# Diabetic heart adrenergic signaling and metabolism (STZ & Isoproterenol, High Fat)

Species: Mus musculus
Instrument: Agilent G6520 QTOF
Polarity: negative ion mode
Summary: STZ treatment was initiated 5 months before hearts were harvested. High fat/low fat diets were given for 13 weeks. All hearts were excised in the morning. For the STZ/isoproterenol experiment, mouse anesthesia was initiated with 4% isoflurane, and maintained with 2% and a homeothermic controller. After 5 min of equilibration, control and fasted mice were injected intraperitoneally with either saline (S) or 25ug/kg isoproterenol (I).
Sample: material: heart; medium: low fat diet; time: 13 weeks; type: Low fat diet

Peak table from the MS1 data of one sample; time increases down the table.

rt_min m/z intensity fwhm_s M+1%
8.80 502.029 4.0e3 33 -
8.80 376.016 3.1e3 35 -
8.80 503.024 2.9e3 35 -
8.80 1137.074 2.0e3 31 -
8.80 397.997 1.6e3 34 -
8.80 999.573 8.4e2 30 89
8.82 1135.078 3.4e3 28 -
8.82 1063.578 2.8e3 25 -
8.82 1190.073 1.2e3 17 38
8.85 1148.063 4.3e3 36 33
8.85 1137.567 1.3e3 32 -
8.87 1074.070 1.1e3 29 92
8.89 1198.082 3.2e3 31 106
8.89 121.021 1.4e3 11 -
8.90 1082.576 1.7e3 48 83
8.92 899.043 2.6e3 42 -
8.92 1136.576 2.1e3 32 -
8.92 1046.992 1.3e3 5 -
8.92 1138.071 8.3e2 29 -
8.94 648.019 3.8e3 45 22
8.94 754.047 1.2e3 30 -
8.94 1073.071 1.2e3 30 -
8.94 1146.568 1.1e3 36 81
8.97 1022.056 3.9e3 40 -
8.97 900.038 2.2e3 39 -
8.97 129.033 8.2e2 9 -
8.99 525.006 1.3e3 46 -
8.99 1084.571 9.6e2 44 -
9.00 461.186 1.5e3 11 -
9.00 1047.008 1.1e3 5 -
9.02 363.062 8.7e2 17 -
9.02 177.026 8.1e2 11 -
9.04 205.999 3.1e3 46 -
9.04 887.491 2.1e3 60 -
9.04 913.507 1.4e3 56 71
9.05 808.986 1.6e3 19 -
9.07 397.998 1.9e3 17 -
9.07 265.033 1.3e3 12 -
9.07 554.118 8.8e2 28 -
9.07 792.526 8.7e2 6 -
9.09 176.029 3.9e3 14 -
9.09 173.107 3.8e3 13 -
9.09 1190.029 2.9e3 12 39
9.09 962.988 1.2e3 11 -
9.09 749.490 9.8e2 20 -
9.10 1086.997 4.0e3 10 31
9.10 145.980 1.8e3 31 -
9.10 457.974 1.7e3 13 -
9.10 888.493 1.2e3 62 -
9.10 546.990 8.1e2 14 -
9.12 292.972 2.2e3 15 -
9.12 963.982 1.8e3 10 33
9.14 558.966 2.0e3 17 -
9.14 433.955 1.5e3 14 -
9.14 273.990 1.4e3 20 -
9.14 830.969 1.1e3 10 -
9.14 214.132 8.1e2 12 -
9.15 1108.979 2.8e3 9 28
9.15 580.948 2.3e3 14 -
9.15 310.982 2.3e3 16 -
9.15 143.963 8.9e2 8 -
9.15 241.963 8.7e2 19 -
9.15 872.517 8.6e2 16 48
9.17 1130.960 2.0e3 8 35
9.17 727.939 1.2e3 12 -
9.17 587.032 1.1e3 12 -
9.17 852.950 1.0e3 9 -
9.17 776.523 9.2e2 47 -
9.17 315.025 8.1e2 5 -
9.19 1005.952 3.5e3 7 26
9.19 1152.944 1.7e3 9 25
9.19 1104.559 1.5e3 18 55
9.19 588.025 1.3e3 12 -
9.19 874.930 1.1e3 10 -
9.19 116.956 1.1e3 10 -
9.19 158.071 8.1e2 16 -
9.20 733.019 3.2e3 11 23
9.20 769.923 2.3e3 10 -
9.20 376.950 1.6e3 14 -
9.20 916.916 1.5e3 8 -
9.20 533.896 1.4e3 11 -
9.20 922.125 9.8e2 17 -
9.20 360.223 8.4e2 18 -
9.22 477.936 3.0e3 12 -
9.22 440.037 2.6e3 14 -
9.22 790.976 1.7e3 12 -
9.22 771.921 1.6e3 8 -
9.22 818.533 1.5e3 25 -
9.22 918.911 1.1e3 7 -
9.22 1063.911 9.3e2 7 -
9.24 622.931 4.1e3 10 17
9.24 937.972 1.8e3 24 -
9.24 180.015 1.6e3 11 -
9.24 880.010 1.5e3 9 -
9.24 572.459 1.4e3 22 -
9.24 229.958 1.1e3 14 -
9.24 901.067 9.6e2 9 -
9.25 775.133 2.0e3 21 -
9.25 754.073 1.7e3 12 -
9.25 354.015 1.7e3 29 -
9.25 535.892 1.4e3 13 -
9.25 703.941 1.2e3 12 -
9.25 680.892 9.1e2 11 -
9.25 776.120 8.5e2 11 -
9.27 607.081 3.9e3 15 33
9.27 643.985 3.4e3 12 -
9.27 812.031 1.8e3 11 -
9.27 629.064 1.3e3 7 -
9.27 574.467 9.2e2 68 -
9.27 253.202 8.2e2 39 -
9.29 665.037 3.5e3 14 22
9.29 833.086 1.5e3 13 -
9.29 722.998 1.5e3 17 -
9.29 179.011 1.4e3 12 -
9.29 468.064 1.3e3 10 -
9.29 282.238 1.3e3 111 -
9.29 938.972 9.2e2 11 -
9.29 910.493 8.2e2 12 -
9.29 869.988 8.0e2 16 -
9.30 979.623 2.7e3 24 -
9.30 330.947 2.7e3 14 -
9.30 554.951 2.1e3 18 -
9.30 386.903 1.8e3 15 -
9.30 150.007 1.5e3 23 -
9.30 599.476 1.3e3 42 -
9.30 308.017 1.2e3 18 -
9.30 600.471 1.1e3 34 -
9.30 518.973 1.1e3 13 -
9.30 814.029 1.1e3 16 -
9.30 462.087 1.1e3 17 -
9.30 285.087 1.0e3 20 -
9.30 891.041 9.7e2 14 -
9.30 930.528 8.6e2 8 -
9.30 991.919 8.3e2 146 -
9.30 687.020 8.0e2 12 -
9.32 482.074 4.3e3 19 17
9.32 371.982 2.9e3 29 -
9.32 169.010 2.4e3 12 -
9.32 321.070 2.1e3 19 -
9.32 556.948 1.7e3 19 -
9.32 650.120 1.5e3 14 -
9.32 701.945 1.4e3 12 -
9.32 844.528 1.1e3 24 -
9.32 379.025 9.1e2 11 -
9.32 364.107 8.4e2 15 -
9.32 871.983 8.3e2 11 -
9.34 351.998 4.1e3 20 14
9.34 407.958 3.2e3 22 -
9.34 504.053 1.7e3 19 -
9.34 489.116 9.4e2 17 -
9.34 306.984 8.7e2 20 -
9.35 576.004 3.0e3 18 -
9.35 520.045 2.8e3 15 -
9.35 409.955 2.3e3 18 -
9.35 724.994 1.5e3 19 -
9.35 746.047 1.3e3 15 -
9.35 708.080 9.7e2 8 -
9.37 978.620 4.2e3 23 -
9.37 598.473 2.7e3 46 -
9.37 482.139 2.2e3 6 -
9.37 744.051 1.7e3 14 -
9.37 688.094 1.5e3 17 -
9.37 329.072 1.2e3 18 -
9.37 854.141 1.1e3 15 -
9.37 796.186 1.0e3 16 -
9.37 912.097 9.7e2 14 -
9.37 400.081 9.4e2 12 -
9.37 693.934 8.2e2 13 -
9.39 541.111 3.1e3 36 -
9.39 686.094 3.1e3 15 -
9.39 342.123 3.0e3 16 -
9.39 578.000 2.2e3 17 -
9.39 183.007 1.4e3 21 -
9.39 358.063 1.3e3 20 -
9.39 467.913 1.2e3 14 -
9.39 893.041 1.1e3 17 -
9.39 687.084 1.0e3 6 -
9.39 374.050 8.8e2 14 -
9.39 630.135 8.1e2 6 -
9.39 672.106 8.1e2 17 -
9.40 503.125 4.1e3 17 -
9.40 649.201 3.9e3 17 32
9.40 431.006 3.2e3 15 -
9.40 597.060 2.2e3 16 29
9.40 525.107 2.1e3 17 30
9.40 540.106 1.9e3 20 -
9.40 707.153 1.8e3 16 -
9.40 619.036 1.2e3 15 -
9.40 633.961 1.0e3 16 -
9.40 671.169 1.0e3 8 -
9.40 483.072 8.5e2 14 -
9.40 592.240 8.4e2 14 -
9.40 605.037 8.0e2 16 -
9.42 570.258 2.8e3 18 34
9.42 260.966 2.0e3 21 -
9.42 547.081 1.6e3 17 -
9.42 232.035 1.6e3 18 -
9.42 671.174 1.1e3 10 -
9.42 149.024 1.1e3 25 -
9.42 542.026 9.9e2 21 -
